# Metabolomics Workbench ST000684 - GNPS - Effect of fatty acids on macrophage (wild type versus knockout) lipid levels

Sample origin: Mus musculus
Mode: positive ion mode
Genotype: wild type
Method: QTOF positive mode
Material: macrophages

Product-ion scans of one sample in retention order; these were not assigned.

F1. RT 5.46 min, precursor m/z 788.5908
184.073 15
599.503 7
730.538 100
788.587 24

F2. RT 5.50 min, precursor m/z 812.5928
184.073 14
625.519 2
626.523 3
627.524 21
754.538 100
794.587 5
812.582 49

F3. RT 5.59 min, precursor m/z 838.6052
184.073 13
653.540 4
780.554 100
838.603 28

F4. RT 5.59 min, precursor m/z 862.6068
184.073 13
520.517 3
585.523 9
602.526 4
677.572 2
802.513 3
804.554 100
805.554 2
844.609 4
844.653 2
845.574 3
862.606 79

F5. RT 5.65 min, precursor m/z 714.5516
184.073 59
203.182 3
285.244 3
286.247 5
287.244 4
571.473 12
572.479 12
573.474 100
599.497 6
655.491 8
679.575 2
697.483 5

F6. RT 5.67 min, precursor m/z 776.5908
184.073 17
339.289 10
340.293 10
718.538 100
756.560 2

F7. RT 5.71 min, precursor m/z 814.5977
184.073 22
756.557 99
814.595 100

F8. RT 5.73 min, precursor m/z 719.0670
184.073 100
185.076 14

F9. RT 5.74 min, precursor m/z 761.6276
184.072 24
703.575 100
761.623 15

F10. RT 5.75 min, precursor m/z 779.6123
125.003 4
184.072 100
185.077 5
402.263 2
523.493 2
539.284 2
590.519 33
596.479 6
706.531 2
706.562 6
720.455 4
720.480 2
720.511 2
762.470 2
778.057 3

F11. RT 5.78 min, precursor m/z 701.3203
184.074 100
185.074 5
185.094 2
264.267 3
541.434 3
559.453 8
560.480 41
560.511 4
683.557 3
683.584 4
684.511 2

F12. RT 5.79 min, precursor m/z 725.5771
542.491 62
666.484 100

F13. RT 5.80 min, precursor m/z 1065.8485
184.074 17
542.489 4
666.488 13
703.574 100
704.576 20
706.552 2
725.557 67
726.568 10
1065.851 13

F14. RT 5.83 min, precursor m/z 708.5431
86.098 1
125.000 3
184.073 40
185.076 23
186.078 14
706.282 3
708.545 100

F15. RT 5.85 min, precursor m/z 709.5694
124.999 3
184.073 100
185.076 48
186.078 39
187.081 6
707.283 4

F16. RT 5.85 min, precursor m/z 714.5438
184.073 19
573.487 73
706.538 32
714.534 100

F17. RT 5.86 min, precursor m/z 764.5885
184.074 39
577.519 5
578.523 6
579.526 36
623.504 37
706.538 100

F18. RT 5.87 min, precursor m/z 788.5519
184.073 4
361.274 3
603.534 26
647.503 100
730.543 5

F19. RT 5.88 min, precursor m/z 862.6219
184.073 1
264.268 11
282.281 1
502.499 5
520.508 40
538.519 6
603.542 1
651.541 2
677.550 19
679.501 1
682.564 2
803.501 2
804.619 1
844.604 51
846.550 1
862.615 100

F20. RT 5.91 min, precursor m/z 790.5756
184.073 19
369.352 4
732.553 100
790.583 48

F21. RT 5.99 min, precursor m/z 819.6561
184.073 15
732.552 100

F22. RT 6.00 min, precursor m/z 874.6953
184.074 25
367.188 5
583.508 4
616.330 5
732.554 100
733.540 4
734.587 3
787.458 3
787.485 3
814.533 9
816.588 44
856.569 3
874.694 91

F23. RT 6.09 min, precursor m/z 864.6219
184.072 11
522.527 21
540.535 43
587.543 6
653.547 6
679.564 100
680.559 3
723.534 9
733.551 2
782.568 7
806.567 58
846.647 7
847.553 2
847.593 2

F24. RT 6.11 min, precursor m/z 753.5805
184.072 100
185.075 14
325.272 5
326.275 4
467.326 3
527.330 4
611.500 7
612.506 92
732.551 4

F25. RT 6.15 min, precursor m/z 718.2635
125.000 2
184.073 100
185.076 20
549.491 3
700.582 5
716.303 2

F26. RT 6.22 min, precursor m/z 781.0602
184.073 100
185.076 9
591.536 19
592.538 69
597.483 3
598.491 8
721.476 4
722.480 13
758.574 5
759.574 4
764.551 7

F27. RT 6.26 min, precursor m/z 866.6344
184.073 17
808.585 100
866.629 79

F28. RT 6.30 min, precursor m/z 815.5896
629.551 11
630.554 100

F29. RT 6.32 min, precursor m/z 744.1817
170.058 2
184.074 51
185.076 11
186.076 3
313.269 5
314.276 5
315.279 7
575.503 48
599.507 2
600.510 8
601.506 39
602.510 28
603.516 100
629.573 3
701.446 4
718.564 2
742.179 2

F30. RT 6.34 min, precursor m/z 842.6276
125.000 1
184.073 17
784.586 18
839.938 1
842.625 100

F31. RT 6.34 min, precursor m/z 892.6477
184.073 17
834.600 83
835.603 3
892.644 100

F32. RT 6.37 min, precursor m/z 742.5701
184.073 10
599.501 3
600.505 5
601.516 100

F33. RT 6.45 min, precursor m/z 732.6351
125.000 4
184.073 100
185.076 25
714.597 7
730.266 3

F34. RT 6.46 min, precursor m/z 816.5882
184.073 10
629.544 2
630.553 4
631.555 27
675.529 21
676.531 1
734.574 1
756.554 2
816.580 100

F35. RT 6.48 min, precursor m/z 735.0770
86.098 4
125.000 10
184.073 100
184.961 4
185.075 24
478.329 2
479.332 2
496.338 4
497.342 3
733.226 9

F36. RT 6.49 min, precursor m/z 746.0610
124.999 2
184.074 100
185.077 15
186.078 5
573.486 2
697.478 3
698.480 4
734.569 22
735.569 24
736.575 4
744.205 3
746.061 4

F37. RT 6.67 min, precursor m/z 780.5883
184.073 13
611.539 2
639.534 100
640.536 3

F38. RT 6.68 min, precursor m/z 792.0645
184.072 20
605.550 6
606.553 19
607.555 36
651.532 100

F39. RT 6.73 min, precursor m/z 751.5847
119.087 3
133.102 3
203.180 7
204.184 4
269.227 5
270.230 4
292.301 6
293.303 5
305.285 3
361.274 88
362.278 94
364.262 29
365.266 22
387.290 52
388.294 66
390.277 78
391.281 73
464.314 3
465.318 4
484.283 10
485.287 13
510.299 3
511.302 6
609.524 9
610.528 100
611.541 4
733.537 17
749.145 5

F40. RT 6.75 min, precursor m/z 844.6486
184.074 16
786.601 100
787.604 4
844.637 53

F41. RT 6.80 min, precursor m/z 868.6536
184.074 10
683.586 4
810.600 100
868.647 31

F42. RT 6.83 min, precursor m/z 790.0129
184.073 2
605.550 100

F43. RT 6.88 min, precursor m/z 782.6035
184.074 17
341.305 1
627.535 13
641.551 11
782.597 100

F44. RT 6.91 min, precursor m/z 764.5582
184.073 8
280.299 1
293.284 1
361.274 3
376.262 1
378.277 13
387.290 30
389.306 3
401.306 1
404.291 2
452.312 1
510.294 2
579.532 13
623.536 15
746.548 1
764.566 100

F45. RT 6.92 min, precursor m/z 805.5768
184.073 12
620.568 4
746.603 8
747.608 100

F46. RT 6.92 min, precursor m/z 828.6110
184.074 59
185.077 8
297.261 3
315.268 10
389.310 9
530.322 12
603.532 7
604.537 39
627.537 3
628.532 14
629.539 16
643.567 48
687.590 100
768.556 7
768.589 3
769.555 18
770.533 4
770.606 59
810.642 6

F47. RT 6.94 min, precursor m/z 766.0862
184.074 8
361.271 2
362.278 5
363.282 3
378.279 11
379.280 13
380.279 5
387.288 19
388.293 34
389.297 21
404.297 3
405.295 4
581.547 6
623.543 2
624.542 6
625.548 100
723.503 3
748.557 2

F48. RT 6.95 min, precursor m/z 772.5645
184.074 100
185.078 4
342.307 3
343.313 4
627.524 3
628.532 3
629.541 30
630.543 21
631.549 99

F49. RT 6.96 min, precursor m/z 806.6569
184.072 17
185.077 3
507.369 2
651.534 12
665.545 46
747.602 12
748.608 100
763.445 3
789.617 4

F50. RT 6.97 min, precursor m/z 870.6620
184.073 17
685.602 4
812.615 82
870.658 100

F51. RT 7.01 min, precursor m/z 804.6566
184.073 12
391.281 2
413.309 3
414.308 4
415.312 3
605.550 5
619.562 18
635.546 3
663.570 34
746.607 100
747.609 2
